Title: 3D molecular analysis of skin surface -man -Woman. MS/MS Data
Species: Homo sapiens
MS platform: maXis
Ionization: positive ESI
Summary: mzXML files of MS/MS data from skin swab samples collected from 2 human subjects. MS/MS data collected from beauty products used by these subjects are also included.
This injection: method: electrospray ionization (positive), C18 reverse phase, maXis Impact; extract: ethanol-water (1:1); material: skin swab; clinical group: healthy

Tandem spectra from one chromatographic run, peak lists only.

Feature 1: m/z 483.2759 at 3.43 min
124.081,0.314;133.084,0.528;177.128,0.314;184.082,0.302;190.119,0.365;216.070,0.384;252.055,0.352;272.110,0.377;295.701,0.327;301.140,0.314;310.158,0.440;355.207,0.314;435.259,0.321;473.281,0.365;480.805,0.358;481.251,0.679;481.288,0.484;483.279,1.000

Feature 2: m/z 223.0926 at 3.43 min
123.081,0.280;131.001,0.215;136.011,0.195;147.109,0.190;158.938,0.165;161.058,0.255;167.807,0.245;172.090,0.280;179.120,0.290;179.139,0.215;183.097,0.175;190.152,0.170;198.143,0.250;205.114,0.215;209.118,0.190;215.176,0.260;221.072,0.180;223.093,1.000

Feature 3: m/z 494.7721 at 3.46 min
124.079,0.444;155.094,0.476;199.127,0.492;221.141,0.937;222.141,0.460;243.149,1.000;257.168,0.389;262.097,0.413;265.168,0.405;266.168,0.405;287.178,0.437;300.091,0.413;321.136,0.405;416.086,0.444;431.126,0.397;465.190,0.659;492.231,0.397;493.222,0.468

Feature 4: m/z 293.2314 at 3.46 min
119.051,0.428;119.083,0.438;137.095,0.419;140.108,0.457;142.127,0.581;145.101,0.495;146.080,0.476;160.129,1.000;168.150,0.571;193.130,0.505;198.872,0.400;211.143,0.505;218.067,0.476;231.062,0.400;240.109,0.467;273.224,0.438;276.153,0.448;291.152,0.400

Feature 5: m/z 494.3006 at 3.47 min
124.086,0.897;133.981,0.735;177.113,0.794;187.080,0.706;224.058,0.912;243.145,0.735;268.097,0.691;291.161,0.750;295.161,0.853;394.245,0.706;395.213,0.735;421.123,0.720;435.961,1.000;461.300,0.853;473.809,0.764;477.329,0.706;485.275,0.691;491.732,0.764

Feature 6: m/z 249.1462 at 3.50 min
120.080,0.455;123.081,0.535;131.001,0.515;133.098,0.313;135.008,0.505;141.059,0.646;145.067,0.323;159.074,0.384;161.063,0.414;177.086,0.354;191.097,0.364;201.053,0.505;201.917,0.485;206.070,0.556;232.122,0.444;239.179,0.565;242.883,0.697;249.145,1.000

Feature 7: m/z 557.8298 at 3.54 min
133.082,0.260;167.072,0.256;177.110,0.233;181.049,0.215;285.074,0.224;343.111,0.215;363.218,0.215;399.732,0.233;400.091,0.237;485.928,0.237;507.984,0.269;511.273,0.260;523.639,0.224;525.322,0.283;555.693,0.219;555.843,0.461;556.261,0.315;557.833,1.000

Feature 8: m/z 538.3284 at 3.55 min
142.103,0.425;243.147,0.483;249.141,0.400;253.096,0.425;285.107,0.650;287.174,0.458;309.193,0.450;323.143,0.458;343.151,0.467;355.128,0.450;441.242,0.442;442.417,0.408;471.922,0.508;492.314,0.450;494.812,0.417;498.485,0.467;535.295,0.725;538.323,1.000

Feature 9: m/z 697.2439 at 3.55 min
149.058,0.208;204.064,0.226;216.137,0.203;239.126,0.234;284.100,0.217;300.270,0.226;303.084,0.208;328.160,0.208;367.150,0.230;466.345,0.248;507.805,0.203;557.242,0.234;617.769,0.243;656.351,0.234;658.591,0.203;694.946,0.239;695.237,0.491;697.250,1.000

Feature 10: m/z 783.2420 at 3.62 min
131.087,0.279;181.054,0.268;317.090,0.284;360.204,0.328;437.163,0.273;439.179,0.312;447.017,0.301;475.222,0.273;573.705,0.290;638.184,0.366;639.578,0.279;652.639,0.295;682.173,0.306;716.819,0.290;733.555,0.366;780.402,0.312;781.648,0.306;783.238,1.000

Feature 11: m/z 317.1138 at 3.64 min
99.975,0.245;107.049,0.250;159.006,0.281;176.032,0.245;182.995,0.271;199.046,0.224;201.095,0.260;228.125,0.240;231.065,0.418;251.088,0.219;264.111,0.260;276.967,0.342;279.200,0.230;279.729,0.296;283.175,0.235;308.132,0.286;315.233,0.250;317.116,1.000

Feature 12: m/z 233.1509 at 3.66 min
112.917,0.203;127.924,0.423;158.126,0.317;160.127,0.382;172.171,0.504;176.999,0.325;185.082,0.366;188.988,0.228;199.102,0.488;203.071,0.406;205.083,0.342;217.089,0.333;231.083,0.317;231.123,0.252;233.150,1.000

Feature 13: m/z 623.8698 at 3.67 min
111.043,0.710;177.113,0.631;221.131,0.750;226.074,0.710;259.077,0.631;265.168,1.000;419.173,0.645;436.165,0.645;520.135,0.895;595.619,0.763;596.668,0.763;617.408,0.803;620.281,0.710;620.948,0.881;621.283,0.776;621.549,0.921;621.921,0.869;622.331,1.000

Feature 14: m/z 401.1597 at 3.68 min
125.099,0.329;156.106,0.335;165.103,0.397;174.035,0.360;205.089,0.335;217.087,0.578;221.036,0.329;245.131,0.422;248.081,0.472;269.079,0.416;286.079,0.366;330.117,0.366;340.131,0.385;371.154,0.422;375.718,0.366;383.149,1.000;386.260,0.342;399.182,0.329

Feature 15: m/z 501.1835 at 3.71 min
108.999,0.180;133.098,0.213;137.058,0.184;145.098,0.167;163.041,0.213;191.105,0.218;252.093,0.180;257.152,0.222;283.212,0.205;297.130,0.188;309.093,0.197;363.119,0.205;413.249,0.176;441.147,1.000;441.275,0.172;461.924,0.339;465.313,0.193;499.247,0.184

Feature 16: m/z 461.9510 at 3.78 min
133.091,0.521;146.094,0.531;156.103,0.479;177.110,1.000;199.136,0.765;210.121,0.479;264.081,0.510;287.127,0.479;291.099,0.521;333.088,0.602;353.210,0.459;403.069,0.459;415.250,0.571;421.167,0.521;440.135,0.541;459.306,0.469;460.137,0.479;460.272,0.500

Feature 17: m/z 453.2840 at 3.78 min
155.108,0.172;167.068,0.175;203.081,0.172;245.143,0.168;251.118,0.295;280.812,0.175;295.130,0.179;295.157,0.168;345.082,0.190;389.996,0.187;397.091,0.168;407.039,0.228;409.117,0.190;409.149,0.183;417.179,0.175;437.154,0.243;451.259,0.739;451.264,1.000

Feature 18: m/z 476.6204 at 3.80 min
133.084,1.000;221.134,0.975;234.140,0.729;235.811,0.753;243.162,0.729;248.943,0.568;249.113,0.568;251.168,0.543;265.161,0.580;280.169,0.580;284.117,0.593;287.134,0.642;309.181,0.543;385.244,0.568;397.241,0.556;413.055,0.556;439.121,0.568;473.753,0.593

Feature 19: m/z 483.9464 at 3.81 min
123.044,0.438;136.078,0.380;188.108,0.488;196.134,0.397;208.135,0.397;230.164,0.388;234.036,0.438;276.160,0.471;279.161,0.380;298.167,0.397;318.353,0.430;321.128,0.397;339.225,0.388;394.094,0.421;439.096,0.430;441.154,1.000;442.151,0.430;482.231,0.512

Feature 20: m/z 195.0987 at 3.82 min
109.097,0.199;123.115,0.182;131.012,0.157;133.098,0.097;135.040,0.136;151.961,0.195;152.981,0.191;161.060,0.216;174.992,0.157;176.105,0.081;177.810,0.186;179.062,0.297;193.080,0.157;193.169,0.242;195.102,1.000

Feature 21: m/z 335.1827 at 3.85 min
151.079,0.219;157.943,0.251;165.093,0.230;175.187,0.257;181.043,0.203;196.081,0.214;211.074,0.225;211.149,0.283;219.898,0.251;234.155,0.257;252.178,0.364;259.075,0.289;271.221,0.246;277.133,0.230;299.188,0.289;333.173,0.305;333.310,0.251;335.182,1.000

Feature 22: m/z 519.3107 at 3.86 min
132.078,0.628;134.089,0.582;155.105,0.721;177.070,0.721;177.111,0.942;190.111,0.582;199.128,0.732;221.140,0.791;243.153,1.000;297.106,0.674;309.183,0.721;330.920,0.604;373.888,0.872;419.193,0.640;479.156,0.663;481.001,0.674;485.292,0.674;498.155,0.616

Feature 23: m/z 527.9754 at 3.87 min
133.088,0.553;156.106,0.543;188.105,0.689;232.128,0.553;257.819,0.641;295.101,0.524;301.212,0.602;313.102,0.864;345.131,0.573;423.146,0.534;440.164,0.583;440.205,0.631;468.168,0.524;480.167,0.543;505.954,0.622;512.137,0.631;525.293,1.000;527.968,0.903

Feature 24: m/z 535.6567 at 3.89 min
132.978,0.492;133.090,0.917;147.039,0.440;155.098,0.841;177.112,1.000;199.125,0.879;221.135,0.963;222.135,0.470;243.145,0.531;281.104,0.455;309.193,0.674;314.176,0.500;353.218,0.697;450.283,0.455;515.317,0.455;533.305,0.712;533.551,0.629;533.922,0.531

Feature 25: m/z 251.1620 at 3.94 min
76.017,0.062;99.048,0.059;109.103,0.089;130.996,0.042;143.032,0.066;154.128,0.091;161.136,0.078;171.128,0.091;174.019,0.096;177.070,0.074;192.136,0.066;203.067,0.074;203.127,0.013;228.149,0.066;249.145,0.104;251.161,1.000

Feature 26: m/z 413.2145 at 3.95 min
123.075,0.229;143.044,0.219;155.076,0.229;158.058,0.264;181.051,0.249;209.078,0.224;269.183,0.244;315.179,0.224;355.086,0.254;362.251,0.259;370.651,0.289;377.038,0.229;379.232,0.219;399.052,0.244;411.200,0.219;411.240,0.229;411.351,0.433;413.221,1.000

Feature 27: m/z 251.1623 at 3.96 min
132.988,0.039;141.018,0.034;155.033,0.048;160.187,0.033;165.108,0.040;169.065,0.050;169.122,0.033;177.083,0.043;193.077,0.045;210.978,0.043;219.141,0.035;226.930,0.042;233.153,0.047;234.161,0.042;236.983,0.039;249.110,0.043;249.143,0.081;251.161,1.000

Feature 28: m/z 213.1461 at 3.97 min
99.044,0.262;111.018,0.297;131.087,0.302;135.117,0.267;136.113,0.250;157.206,0.233;170.080,0.320;174.989,0.238;175.150,0.285;176.980,0.238;185.047,0.238;190.987,0.250;193.006,0.355;193.160,0.238;193.999,0.233;211.125,0.227;211.175,0.244;213.147,1.000

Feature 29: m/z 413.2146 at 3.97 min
156.038,0.093;172.012,0.095;179.110,0.131;184.165,0.091;189.111,0.109;207.057,0.095;225.126,0.138;253.099,0.097;322.238,0.109;324.077,0.118;363.218,0.102;381.157,0.093;395.223,0.106;406.661,0.106;410.704,0.097;411.174,0.113;411.218,0.093;413.212,1.000

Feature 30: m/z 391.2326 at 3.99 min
125.098,0.268;130.078,0.237;137.060,0.263;163.084,0.273;167.109,0.278;187.129,0.248;189.119,0.258;201.129,0.243;213.111,0.273;217.125,0.253;245.137,0.237;303.105,0.293;355.169,0.237;359.201,0.237;373.223,1.000;374.230,0.313;375.225,0.243;389.201,0.359

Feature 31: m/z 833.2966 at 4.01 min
153.052,0.500;205.048,0.549;295.096,0.490;335.213,0.480;356.231,0.500;368.123,0.539;375.213,0.510;390.177,0.510;538.180,0.579;562.134,0.549;602.335,0.539;678.218,0.686;720.730,0.618;818.220,0.480;829.845,0.579;830.023,0.529;831.274,0.637;833.300,1.000

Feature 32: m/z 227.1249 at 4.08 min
119.102,0.089;125.095,0.099;133.098,0.089;138.960,0.097;142.996,0.084;151.116,0.091;157.996,0.097;160.992,0.084;169.078,0.093;179.078,0.105;185.079,0.111;186.963,0.117;209.075,0.115;209.115,0.086;219.073,0.097;225.069,0.095;225.107,0.239;227.126,1.000

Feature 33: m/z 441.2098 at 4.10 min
153.089,0.095;155.108,0.095;166.087,0.155;177.120,0.123;185.139,0.118;211.103,0.114;245.129,0.123;267.094,0.092;270.141,0.092;371.211,0.095;379.155,0.092;391.137,0.110;403.821,0.097;425.303,0.099;435.230,0.099;438.287,0.133;439.214,0.185;441.210,1.000

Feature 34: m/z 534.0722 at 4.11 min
102.069,0.609;133.085,0.770;161.927,0.713;168.106,0.678;199.125,0.632;221.142,0.667;235.811,0.655;243.152,0.759;338.115,0.609;353.215,0.713;390.740,0.609;449.752,0.655;485.288,0.724;515.322,0.770;526.203,0.713;527.066,0.644;531.321,1.000;534.070,0.655

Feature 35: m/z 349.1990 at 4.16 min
143.091,0.292;167.009,0.315;177.091,0.214;189.141,0.214;190.089,0.202;246.113,0.292;271.152,0.214;287.086,0.208;289.123,0.298;289.215,0.208;291.198,0.230;293.201,0.219;313.785,0.287;329.209,0.191;330.171,0.219;331.126,0.225;347.184,0.287;349.201,1.000

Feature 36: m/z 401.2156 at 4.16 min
125.101,0.259;138.066,0.235;143.106,0.153;177.122,0.204;193.116,0.231;213.111,0.208;215.138,0.173;220.132,0.204;222.019,0.180;223.139,0.204;225.069,0.161;228.128,0.196;247.075,0.180;274.063,0.173;299.154,0.153;302.083,0.157;399.235,0.337;401.217,1.000

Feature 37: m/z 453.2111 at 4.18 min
123.042,0.152;153.050,0.125;234.149,0.144;263.147,0.117;301.071,0.131;301.150,0.141;309.173,0.128;331.039,0.160;332.010,0.136;339.185,0.120;359.212,0.128;434.263,0.125;435.223,0.125;436.161,0.157;437.262,0.147;451.218,0.243;451.266,0.397;453.206,1.000

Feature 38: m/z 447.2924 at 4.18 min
137.060,0.119;209.092,0.107;217.142,0.107;243.110,0.136;245.152,0.133;249.151,0.121;261.108,0.116;263.090,0.113;271.080,0.110;291.201,0.124;329.134,0.124;371.199,0.175;409.121,0.119;431.121,0.110;433.252,0.175;445.252,0.113;445.291,0.172;447.293,1.000

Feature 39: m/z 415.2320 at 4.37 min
107.082,0.255;127.110,0.268;156.108,0.268;183.138,0.294;190.913,0.294;192.083,0.307;197.114,0.386;219.097,0.301;227.128,0.255;235.100,0.248;261.105,0.340;283.098,0.353;329.192,0.307;340.113,0.307;385.139,0.255;397.232,0.281;399.108,0.294;415.231,1.000

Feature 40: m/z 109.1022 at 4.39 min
107.088,0.400;109.102,1.000

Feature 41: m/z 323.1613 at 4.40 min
221.119,0.190;234.969,0.243;235.097,0.196;237.087,0.254;257.069,0.169;281.012,0.185;281.770,0.127;282.088,0.286;283.272,0.159;287.130,0.159;302.097,0.217;305.152,0.233;307.263,0.153;312.746,0.275;321.164,0.238;321.196,0.434;321.232,0.333;323.162,1.000

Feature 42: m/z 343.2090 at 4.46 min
95.049,0.279;135.117,0.172;147.080,0.260;183.130,0.191;197.765,0.250;208.879,0.211;222.034,0.216;253.210,0.221;259.166,0.196;261.012,0.225;275.135,0.289;286.103,0.299;293.212,0.177;300.081,0.235;310.105,0.211;324.213,0.172;328.167,0.186;343.210,1.000

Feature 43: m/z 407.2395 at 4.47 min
105.069,0.388;119.085,0.457;124.994,0.466;234.012,0.448;240.091,0.431;247.123,0.491;256.081,0.466;287.073,0.448;311.196,0.379;321.214,0.396;335.224,0.448;365.280,0.431;367.165,0.552;387.223,0.440;404.689,0.405;405.173,0.802;405.216,1.000;407.244,0.715

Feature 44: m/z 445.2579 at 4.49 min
98.126,0.738;122.044,1.000;146.102,0.755;147.082,0.836;175.077,0.787;177.107,0.688;251.086,0.738;276.159,0.771;309.125,0.820;317.179,0.721;339.269,0.787;355.083,0.820;363.677,0.738;405.266,0.836;409.230,0.967;425.151,0.771;425.212,0.820;432.188,0.755

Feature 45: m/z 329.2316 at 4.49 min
110.103,0.370;125.099,0.471;147.078,0.420;155.113,0.437;185.115,0.370;193.128,0.454;211.130,0.437;242.065,0.378;257.193,0.386;270.082,0.370;273.175,0.353;293.207,1.000;294.201,0.370;295.222,0.403;303.087,0.420;309.170,0.395;311.185,0.361;311.238,0.487

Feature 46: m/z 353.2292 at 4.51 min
109.030,0.107;151.131,0.173;153.131,0.107;195.113,0.163;240.109,0.160;251.124,0.091;252.119,0.134;279.151,0.130;292.099,0.124;293.135,0.150;302.159,0.166;312.985,0.104;332.663,0.140;333.204,0.124;351.173,0.260;351.214,1.000;351.295,0.104;353.231,0.896

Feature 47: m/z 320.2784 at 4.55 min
76.922,0.205;181.125,0.330;182.086,0.270;204.178,0.238;231.071,0.205;241.143,0.265;244.113,0.286;261.144,0.227;263.128,0.270;269.089,0.362;279.071,0.254;279.234,0.286;302.274,0.308;306.760,0.205;317.870,0.313;317.916,0.308;318.173,0.205;320.275,1.000

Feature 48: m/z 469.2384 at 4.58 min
136.083,0.302;155.093,0.425;169.104,0.338;182.963,0.317;201.166,0.353;307.133,0.432;317.168,0.324;322.957,0.353;349.302,0.317;367.139,0.396;379.039,0.338;406.364,0.324;415.185,0.324;449.266,0.583;454.254,0.317;467.255,1.000;467.300,0.367;469.235,0.439

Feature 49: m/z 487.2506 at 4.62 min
105.067,0.370;169.127,0.417;171.102,0.449;227.126,0.992;245.142,0.638;259.186,0.402;282.131,0.441;299.152,0.417;332.163,0.425;335.151,0.386;386.147,0.370;389.180,0.504;390.166,0.386;393.056,0.701;402.243,0.417;441.137,0.378;469.235,1.000;470.251,0.488

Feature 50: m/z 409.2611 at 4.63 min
92.062,0.485;122.086,0.426;145.110,0.465;152.045,0.426;170.980,0.495;176.116,0.406;207.097,0.396;223.059,0.416;229.118,0.505;295.188,0.465;319.188,0.396;346.240,1.000;365.722,0.406;389.239,0.446;391.249,0.426;393.202,0.624;393.230,0.505;409.257,0.446

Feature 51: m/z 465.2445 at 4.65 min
89.030,0.219;94.041,0.223;109.103,0.260;122.918,0.205;165.070,0.223;181.116,0.265;259.035,0.228;289.201,0.228;299.030,0.223;302.118,0.209;361.695,0.279;367.036,0.223;445.226,0.214;446.247,0.214;463.170,0.260;463.225,0.200;463.267,0.219;465.243,1.000

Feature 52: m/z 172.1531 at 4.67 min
98.096,0.250;102.033,0.170;109.099,0.188;142.115,0.196;148.981,0.138;170.083,0.116;172.151,1.000

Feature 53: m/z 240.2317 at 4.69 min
95.895,0.241;109.070,0.227;112.955,0.158;165.977,0.148;175.058,0.217;181.156,0.148;183.111,0.148;196.148,0.236;201.997,0.153;220.111,0.217;225.150,0.197;240.232,1.000

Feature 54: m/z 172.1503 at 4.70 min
95.092,1.000;99.080,0.666;127.975,0.817;130.010,0.600;132.005,0.600;140.070,0.750;141.077,0.967;143.115,0.783;145.965,0.833;155.108,0.750;172.151,0.900

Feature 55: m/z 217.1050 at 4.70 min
108.939,0.110;156.952,0.137;162.133,0.127;174.984,0.167;192.998,0.120;201.152,0.144;215.129,0.154;217.104,1.000

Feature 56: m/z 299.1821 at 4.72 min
95.092,0.095;97.099,0.103;136.122,0.121;159.114,0.109;197.116,0.086;201.081,0.144;207.028,0.175;236.236,0.135;237.090,0.184;240.233,0.224;240.303,0.098;241.248,0.124;247.138,0.115;257.152,0.181;257.242,0.078;264.272,0.086;269.072,0.129;299.186,1.000

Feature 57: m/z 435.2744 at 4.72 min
133.098,0.154;249.188,0.171;309.181,0.137;319.190,0.140;348.112,0.171;365.185,0.144;369.162,0.134;370.146,0.140;379.233,0.140;389.262,0.247;405.683,0.164;414.350,0.144;415.262,0.161;417.279,0.154;432.242,0.147;433.254,0.493;433.286,0.384;435.273,1.000

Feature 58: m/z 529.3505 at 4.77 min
124.081,0.375;133.086,0.442;153.999,0.475;238.296,0.533;247.855,0.425;260.054,0.408;281.169,0.375;325.239,0.408;368.249,0.475;391.168,0.417;431.725,0.433;474.351,0.417;495.336,0.617;497.268,0.383;509.305,0.425;527.338,0.917;527.450,0.492;529.350,1.000

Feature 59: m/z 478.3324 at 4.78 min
165.103,0.768;175.121,0.594;188.108,1.000;225.144,0.681;243.151,0.754;247.173,0.623;266.123,0.695;269.154,0.725;276.937,0.637;384.198,0.637;390.110,0.609;409.202,0.623;421.184,0.782;421.739,0.927;441.338,0.594;459.268,0.811;463.234,0.637;475.262,0.927

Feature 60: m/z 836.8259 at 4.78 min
124.079,0.475;181.049,0.455;291.103,0.444;319.227,0.525;338.123,0.465;381.208,0.455;439.321,0.485;442.053,0.455;449.971,0.505;467.144,0.455;497.228,0.444;511.192,0.455;567.843,0.485;704.870,0.565;733.803,0.495;803.827,0.525;808.028,0.475;834.460,1.000
